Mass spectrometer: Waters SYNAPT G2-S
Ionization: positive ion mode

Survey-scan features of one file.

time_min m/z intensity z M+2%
2.34 275.077 5.2e2 - -
2.34 416.262 4.8e2 - -
2.34 134.070 4.7e2 - -
2.36 834.237 1.6e3 1 38
2.36 314.091 9.8e2 - -
2.36 197.007 7.2e2 - -
2.36 267.133 7.1e2 - -
2.36 208.063 6.4e2 - -
2.36 195.076 6.0e2 - -
2.36 229.096 5.1e2 - -
2.36 126.091 4.7e2 - -
2.37 759.220 2.5e3 - -
2.37 832.238 2.3e3 - -
2.37 154.086 1.4e3 - -
2.37 218.138 1.3e3 - -
2.37 116.048 1.1e3 - -
2.37 228.122 5.5e2 - -
2.39 209.100 8.3e2 - -
2.39 140.107 6.7e2 - -
2.41 206.081 2.1e3 - -
2.41 186.075 9.8e2 - -
2.41 364.124 7.7e2 - -
2.41 114.102 7.7e2 - -
2.41 394.147 7.0e2 - -
2.41 309.111 6.1e2 - -
2.41 127.061 5.3e2 - -
2.41 368.170 5.2e2 - -
2.41 156.065 5.2e2 - -
2.41 688.196 5.2e2 - -
2.41 146.081 4.9e2 - -
2.41 356.243 4.6e2 - -
2.43 611.182 1.8e3 - -
2.43 791.223 1.8e3 - -
2.43 137.071 1.4e3 - -
2.43 282.133 9.9e2 - -
2.43 178.087 8.9e2 - -
2.43 712.202 8.6e2 1 -
2.43 178.024 8.4e2 - -
2.43 133.031 7.0e2 - -
2.43 147.091 6.6e2 - -
2.43 195.112 6.0e2 - -
2.45 253.154 8.3e2 - -
2.45 459.474 5.8e2 - -
2.45 210.148 4.7e2 - -
2.47 300.142 4.6e2 - -
2.49 182.083 5.2e2 - -
2.51 273.075 1.8e3 - -
2.51 160.075 1.7e3 - -
2.51 799.737 1.5e3 2 -
2.51 720.714 1.4e3 2 -
2.51 641.693 8.4e2 - -
2.51 633.681 7.2e2 2 -
2.51 791.725 6.5e2 2 -
2.51 562.673 5.3e2 - -
2.54 712.701 5.9e2 - -
2.57 493.279 6.0e2 - -
2.57 161.106 5.1e2 - -
2.59 134.096 1.8e3 - -
2.61 833.238 2.0e3 - -
2.61 239.138 1.5e3 1 -
2.61 194.081 8.0e2 - -
2.63 230.138 8.9e2 - -
2.63 762.218 6.5e2 - -
2.63 651.208 5.9e2 - -
2.64 179.118 2.4e3 - -
2.64 151.086 9.6e2 - -
2.64 167.075 7.3e2 - -
2.64 834.756 5.2e2 - -
2.64 809.248 5.1e2 - -
2.66 686.199 2.5e3 - -
2.66 192.101 1.4e3 - -
2.66 835.237 1.1e3 1 -
2.66 172.097 9.7e2 - -
2.66 173.164 8.8e2 - -
2.66 149.107 8.8e2 - -
2.66 207.113 7.3e2 - -
2.66 170.117 5.8e2 - -
2.68 729.228 1.6e3 2 -
2.68 835.247 1.2e3 - -
2.69 808.250 1.9e3 2 -
2.69 650.707 4.9e2 - -
2.69 167.069 4.8e2 - -
2.72 237.123 2.6e3 1 -
2.72 172.039 2.1e3 - -
2.72 186.112 1.9e3 - -
2.72 234.148 1.4e3 - -
2.72 116.046 1.3e3 - -
2.72 185.070 1.3e3 - -
2.72 191.118 1.2e3 - -
2.72 206.117 7.7e2 - -
2.72 238.144 6.0e2 - -
2.74 309.144 7.4e2 - -
2.74 168.032 5.4e2 - -
2.76 192.102 1.7e3 - -
2.76 162.055 1.6e3 - -
2.76 227.127 6.5e2 - -
2.76 171.084 6.4e2 - -
2.77 170.092 1.7e3 - -
2.77 209.117 1.3e3 - -
2.77 191.106 8.0e2 - -
